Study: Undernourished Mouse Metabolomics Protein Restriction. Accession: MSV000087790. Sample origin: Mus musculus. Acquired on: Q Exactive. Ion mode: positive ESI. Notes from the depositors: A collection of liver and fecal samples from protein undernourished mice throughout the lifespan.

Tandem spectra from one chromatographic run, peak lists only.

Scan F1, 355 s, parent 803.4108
343.1689 (rel. int. 100); 180.1039 (rel. int. 98); 344.1770 (rel. int. 62); 301.1586 (rel. int. 30); 303.1736 (rel. int. 26); 272.1313 (rel. int. 25); 285.1631 (rel. int. 24); 164.0721 (rel. int. 23); 803.4049 (rel. int. 22); 468.2555 (rel. int. 22); 697.3646 (rel. int. 18); 589.3052 (rel. int. 17); 591.3252 (rel. int. 14); 572.2792 (rel. int. 11)

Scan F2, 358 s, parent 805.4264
180.1040 (rel. int. 100); 343.1689 (rel. int. 71); 344.1766 (rel. int. 45); 303.1737 (rel. int. 38); 468.2542 (rel. int. 28); 272.1310 (rel. int. 18); 805.4254 (rel. int. 18); 699.3828 (rel. int. 18); 285.1629 (rel. int. 17); 164.0725 (rel. int. 15); 124.0772 (rel. int. 15); 593.3394 (rel. int. 13); 668.3406 (rel. int. 10); 138.0930 (rel. int. 9)

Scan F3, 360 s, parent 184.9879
116.9733 (rel. int. 100); 117.9811 (rel. int. 67); 114.9576 (rel. int. 50); 115.9654 (rel. int. 29); 161.9713 (rel. int. 25); 132.9684 (rel. int. 25); 58.9436 (rel. int. 15); 123.1185 (rel. int. 9); 133.9761 (rel. int. 8); 139.9893 (rel. int. 7); 74.9384 (rel. int. 5); 57.9357 (rel. int. 5); 102.9576 (rel. int. 5); 81.0707 (rel. int. 3)

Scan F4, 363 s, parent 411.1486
107.0504 (rel. int. 100); 299.0952 (rel. int. 19); 193.0519 (rel. int. 18); 287.0942 (rel. int. 16); 179.0360 (rel. int. 10); 153.0566 (rel. int. 7); 197.0463 (rel. int. 6); 141.0560 (rel. int. 5); 317.1050 (rel. int. 5); 271.0988 (rel. int. 5); 167.0358 (rel. int. 5); 259.0995 (rel. int. 5); 149.0250 (rel. int. 4); 165.0572 (rel. int. 4)

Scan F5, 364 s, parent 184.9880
116.9733 (rel. int. 100); 117.9811 (rel. int. 76); 114.9577 (rel. int. 47); 115.9654 (rel. int. 30); 132.9686 (rel. int. 30); 161.9714 (rel. int. 21); 58.9435 (rel. int. 15); 74.9384 (rel. int. 10); 133.9763 (rel. int. 7); 139.9895 (rel. int. 7); 123.1184 (rel. int. 7); 57.9357 (rel. int. 6); 143.9608 (rel. int. 6); 97.1023 (rel. int. 6)

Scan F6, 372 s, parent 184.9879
116.9733 (rel. int. 100); 117.9811 (rel. int. 74); 114.9576 (rel. int. 44); 115.9654 (rel. int. 27); 132.9685 (rel. int. 24); 161.9714 (rel. int. 20); 58.9435 (rel. int. 14); 74.9384 (rel. int. 7); 133.9762 (rel. int. 7); 57.9357 (rel. int. 7); 139.9894 (rel. int. 6); 143.9602 (rel. int. 6); 123.1179 (rel. int. 5); 148.9630 (rel. int. 4)

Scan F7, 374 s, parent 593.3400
180.1039 (rel. int. 100); 303.1737 (rel. int. 60); 124.0771 (rel. int. 19); 344.1730 (rel. int. 8); 468.2531 (rel. int. 8); 343.1668 (rel. int. 8); 593.3351 (rel. int. 7); 164.0721 (rel. int. 7); 138.0928 (rel. int. 6); 136.0773 (rel. int. 6); 120.0822 (rel. int. 3); 285.1621 (rel. int. 2); 67.0549 (rel. int. 2); 79.0551 (rel. int. 2)

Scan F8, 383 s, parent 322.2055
191.1087 (rel. int. 100); 151.0770 (rel. int. 29); 305.1789 (rel. int. 22); 135.0818 (rel. int. 7); 163.1139 (rel. int. 6); 173.0982 (rel. int. 5); 123.0812 (rel. int. 4); 163.0760 (rel. int. 3); 81.0704 (rel. int. 3); 202.7900 (rel. int. 2); 104.0745 (rel. int. 2); 57.0186 (rel. int. 2)

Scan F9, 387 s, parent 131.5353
88.0052 (rel. int. 100); 86.0974 (rel. int. 97); 97.0106 (rel. int. 49); 115.9655 (rel. int. 17); 78.9998 (rel. int. 7); 116.9732 (rel. int. 5); 69.0708 (rel. int. 3); 89.1164 (rel. int. 3); 111.0210 (rel. int. 2); 57.9356 (rel. int. 2)

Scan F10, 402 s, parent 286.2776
286.2772 (rel. int. 100); 256.2667 (rel. int. 24); 268.2667 (rel. int. 16); 60.0452 (rel. int. 16); 57.0708 (rel. int. 14); 81.0706 (rel. int. 13); 69.0707 (rel. int. 11); 55.0551 (rel. int. 9); 240.2706 (rel. int. 9); 262.8967 (rel. int. 9); 56.0503 (rel. int. 8); 185.8712 (rel. int. 6); 97.0659 (rel. int. 6)

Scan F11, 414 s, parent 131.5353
88.0052 (rel. int. 100); 86.0974 (rel. int. 94); 97.0107 (rel. int. 50); 115.9653 (rel. int. 17); 78.9998 (rel. int. 7); 106.0160 (rel. int. 5); 116.9734 (rel. int. 5); 69.0707 (rel. int. 5); 111.0216 (rel. int. 2); 86.0613 (rel. int. 2); 89.1167 (rel. int. 2); 72.0815 (rel. int. 2)

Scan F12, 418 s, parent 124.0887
124.0884 (rel. int. 100); 83.0614 (rel. int. 16); 96.0452 (rel. int. 9); 107.0615 (rel. int. 8); 112.0406 (rel. int. 7); 62.8990 (rel. int. 4)

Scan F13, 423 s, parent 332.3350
119.0869 (rel. int. 100); 332.3346 (rel. int. 38); 91.0554 (rel. int. 12); 212.2400 (rel. int. 6); 58.0660 (rel. int. 5); 203.1294 (rel. int. 3); 259.1933 (rel. int. 3); 117.0712 (rel. int. 3); 139.1135 (rel. int. 3); 149.0613 (rel. int. 2); 228.8777 (rel. int. 2); 143.8516 (rel. int. 2); 93.0711 (rel. int. 2); 286.8834 (rel. int. 2)

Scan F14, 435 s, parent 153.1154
89.0030 (rel. int. 100); 98.0084 (rel. int. 43); 117.9609 (rel. int. 18); 100.0150 (rel. int. 14); 79.9975 (rel. int. 14); 88.0053 (rel. int. 12); 135.9717 (rel. int. 8); 101.0125 (rel. int. 7); 140.9767 (rel. int. 7); 97.0110 (rel. int. 5); 111.0820 (rel. int. 5)

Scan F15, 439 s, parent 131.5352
88.0052 (rel. int. 100); 86.0974 (rel. int. 73); 97.0106 (rel. int. 42); 115.9655 (rel. int. 16); 116.9730 (rel. int. 5); 78.9998 (rel. int. 4); 111.0215 (rel. int. 4); 87.0050 (rel. int. 3); 69.0707 (rel. int. 3); 106.0159 (rel. int. 2); 89.0029 (rel. int. 2); 89.1165 (rel. int. 1); 100.0151 (rel. int. 1); 113.9640 (rel. int. 1)

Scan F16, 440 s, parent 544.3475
184.0755 (rel. int. 100); 86.0975 (rel. int. 32); 125.0014 (rel. int. 23); 104.1085 (rel. int. 6); 60.0817 (rel. int. 5); 544.3457 (rel. int. 3); 71.0738 (rel. int. 3); 98.9853 (rel. int. 2); 133.1025 (rel. int. 2); 93.0713 (rel. int. 1); 95.0869 (rel. int. 1); 109.1025 (rel. int. 1); 296.9177 (rel. int. 1); 81.0706 (rel. int. 1)

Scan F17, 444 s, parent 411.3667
189.1295 (rel. int. 100); 149.0978 (rel. int. 92); 411.3661 (rel. int. 19); 175.1138 (rel. int. 17); 174.1062 (rel. int. 13); 203.1455 (rel. int. 12); 69.0708 (rel. int. 8); 95.0868 (rel. int. 6); 121.1027 (rel. int. 5); 81.0709 (rel. int. 5); 83.0864 (rel. int. 4); 93.0709 (rel. int. 4); 55.0552 (rel. int. 3); 160.0898 (rel. int. 3)

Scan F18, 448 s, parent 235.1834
86.0974 (rel. int. 100); 57.0707 (rel. int. 15); 179.1084 (rel. int. 8); 58.0660 (rel. int. 4)

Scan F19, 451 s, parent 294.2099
221.1195 (rel. int. 100); 161.0979 (rel. int. 51); 57.0707 (rel. int. 35); 203.1088 (rel. int. 27); 165.0563 (rel. int. 19); 179.1089 (rel. int. 14); 175.1133 (rel. int. 10); 277.1830 (rel. int. 8); 137.0610 (rel. int. 6); 294.2127 (rel. int. 5); 55.0188 (rel. int. 4); 133.1030 (rel. int. 3); 220.9495 (rel. int. 2); 71.0499 (rel. int. 2)

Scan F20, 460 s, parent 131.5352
88.0052 (rel. int. 100); 86.0974 (rel. int. 74); 97.0106 (rel. int. 58); 115.9654 (rel. int. 17); 78.9998 (rel. int. 5); 69.0707 (rel. int. 4); 116.9732 (rel. int. 4); 106.0159 (rel. int. 4); 87.0049 (rel. int. 3); 100.0150 (rel. int. 3); 89.1164 (rel. int. 2); 111.0216 (rel. int. 2); 57.9357 (rel. int. 2); 62.9297 (rel. int. 2)

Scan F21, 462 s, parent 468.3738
137.0612 (rel. int. 100); 177.0930 (rel. int. 21); 191.1087 (rel. int. 13); 375.2928 (rel. int. 12); 81.0708 (rel. int. 10); 415.3262 (rel. int. 9); 163.0769 (rel. int. 6); 109.0660 (rel. int. 6); 95.0864 (rel. int. 5); 397.3136 (rel. int. 4); 433.3375 (rel. int. 4); 69.0708 (rel. int. 3); 123.1181 (rel. int. 3); 321.3441 (rel. int. 3)

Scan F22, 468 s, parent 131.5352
88.0052 (rel. int. 100); 86.0974 (rel. int. 93); 97.0107 (rel. int. 54); 115.9655 (rel. int. 15); 78.9998 (rel. int. 7); 116.9731 (rel. int. 5); 69.0707 (rel. int. 5); 87.0050 (rel. int. 4); 111.0215 (rel. int. 3); 89.1164 (rel. int. 3); 88.1133 (rel. int. 2); 89.0030 (rel. int. 2); 100.0154 (rel. int. 2); 106.0161 (rel. int. 2)

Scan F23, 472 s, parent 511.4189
149.0961 (rel. int. 100); 150.0994 (rel. int. 19); 412.3658 (rel. int. 17); 411.3605 (rel. int. 16); 81.0698 (rel. int. 6); 95.0856 (rel. int. 4); 151.0753 (rel. int. 4); 93.0698 (rel. int. 3); 69.0700 (rel. int. 3); 163.1121 (rel. int. 3); 189.1278 (rel. int. 3); 121.1010 (rel. int. 3); 109.1012 (rel. int. 3); 191.1064 (rel. int. 2)

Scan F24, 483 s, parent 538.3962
479.2415 (rel. int. 100); 313.2740 (rel. int. 91); 406.2078 (rel. int. 77); 420.2224 (rel. int. 63); 69.0702 (rel. int. 57); 404.1971 (rel. int. 48); 93.0704 (rel. int. 46); 434.2379 (rel. int. 45); 81.0700 (rel. int. 43); 405.2097 (rel. int. 43); 107.0860 (rel. int. 40); 181.2240 (rel. int. 40); 103.0471 (rel. int. 40); 246.9339 (rel. int. 39)

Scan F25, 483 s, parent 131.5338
88.0043 (rel. int. 100); 86.0965 (rel. int. 79); 97.0097 (rel. int. 49); 115.9643 (rel. int. 15); 87.0042 (rel. int. 9); 116.9721 (rel. int. 6); 78.9990 (rel. int. 6); 69.0701 (rel. int. 4); 72.0807 (rel. int. 4); 89.1153 (rel. int. 3); 113.9641 (rel. int. 2); 111.0194 (rel. int. 2); 100.0134 (rel. int. 2); 72.0442 (rel. int. 2)

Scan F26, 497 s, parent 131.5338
86.0965 (rel. int. 100); 88.0043 (rel. int. 70); 97.0096 (rel. int. 28); 115.9641 (rel. int. 9); 87.0040 (rel. int. 5); 78.9988 (rel. int. 5); 89.1153 (rel. int. 4); 69.0698 (rel. int. 4); 116.9718 (rel. int. 4); 60.0445 (rel. int. 2); 106.0149 (rel. int. 2); 72.0809 (rel. int. 2)

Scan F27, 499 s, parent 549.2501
549.2498 (rel. int. 100); 521.2543 (rel. int. 18); 419.2233 (rel. int. 10); 493.2593 (rel. int. 9); 447.2144 (rel. int. 8); 421.2378 (rel. int. 8); 433.1991 (rel. int. 8); 308.6899 (rel. int. 6); 185.9120 (rel. int. 6); 97.8931 (rel. int. 5); 133.9409 (rel. int. 5)

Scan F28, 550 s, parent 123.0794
123.0805 (rel. int. 100); 82.0526 (rel. int. 30); 83.0604 (rel. int. 5); 81.0448 (rel. int. 2)

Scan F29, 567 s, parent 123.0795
82.0527 (rel. int. 100); 123.0805 (rel. int. 54); 83.0605 (rel. int. 9); 96.0684 (rel. int. 5); 81.0449 (rel. int. 5); 95.0603 (rel. int. 2); 67.0544 (rel. int. 2); 81.0699 (rel. int. 2); 107.0607 (rel. int. 2); 54.0343 (rel. int. 1); 59.0159 (rel. int. 1)

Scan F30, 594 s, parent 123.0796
123.0807 (rel. int. 100); 82.0527 (rel. int. 25); 100.6061 (rel. int. 4); 92.6950 (rel. int. 3); 120.3386 (rel. int. 3); 73.2750 (rel. int. 3)

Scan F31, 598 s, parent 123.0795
123.0806 (rel. int. 100); 82.0527 (rel. int. 11); 83.0604 (rel. int. 4); 76.0493 (rel. int. 4)
